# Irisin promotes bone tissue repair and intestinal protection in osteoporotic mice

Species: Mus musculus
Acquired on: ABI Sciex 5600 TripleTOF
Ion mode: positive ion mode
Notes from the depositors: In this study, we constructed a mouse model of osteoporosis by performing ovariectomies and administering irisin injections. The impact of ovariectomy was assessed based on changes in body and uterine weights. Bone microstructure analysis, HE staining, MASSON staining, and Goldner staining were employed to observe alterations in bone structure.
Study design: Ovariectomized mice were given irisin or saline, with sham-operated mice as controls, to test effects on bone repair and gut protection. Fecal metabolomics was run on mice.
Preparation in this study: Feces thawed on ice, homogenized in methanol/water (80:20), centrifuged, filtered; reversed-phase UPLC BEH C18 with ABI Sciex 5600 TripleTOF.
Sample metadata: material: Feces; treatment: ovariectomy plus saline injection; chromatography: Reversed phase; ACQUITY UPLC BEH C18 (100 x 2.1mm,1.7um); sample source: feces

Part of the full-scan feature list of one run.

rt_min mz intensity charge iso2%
1.30 330.1659 9.5e5 - -
1.31 171.1130 8.3e6 - -
1.31 198.1603 5.1e6 - -
1.31 335.1815 3.2e6 - -
1.31 151.1230 2.8e6 - -
1.31 395.1817 2.7e6 - -
1.31 422.2499 2.5e6 - -
1.31 396.1865 1.9e6 - -
1.31 170.0925 1.2e6 - -
1.31 806.3124 1.2e6 - -
1.33 175.1079 6.9e6 - -
1.33 255.0977 3.1e6 - -
1.33 332.1105 2.5e6 - -
1.33 497.1981 2.0e6 - -
1.33 272.1606 1.8e6 - -
1.33 260.1326 1.5e6 - -
1.33 228.1709 1.3e6 - -
1.33 198.1128 9.6e5 - -
1.34 151.0423 1.2e6 - -
1.35 206.0848 4.6e6 - -
1.35 178.0898 4.6e6 - -
1.35 115.0756 2.3e6 - -
1.35 156.1384 1.0e6 - -
1.36 365.1709 4.3e6 1 -
1.36 317.1710 3.4e6 - -
1.36 101.0237 3.2e6 - -
1.36 196.0970 2.9e6 - -
1.36 243.1166 1.6e6 - -
1.36 224.1761 1.4e6 - -
1.36 193.0975 1.4e6 - -
1.36 362.0861 1.2e6 - -
1.36 213.9799 1.1e6 - -
1.36 182.0300 1.1e6 - -
1.36 254.1025 1.1e6 - -
1.36 138.0913 9.8e5 - -
1.37 276.1083 2.6e6 - -
1.37 395.2026 2.3e6 - -
1.37 307.0440 2.0e6 - -
1.37 163.5368 1.1e6 - -
1.37 172.1447 1.0e6 - -
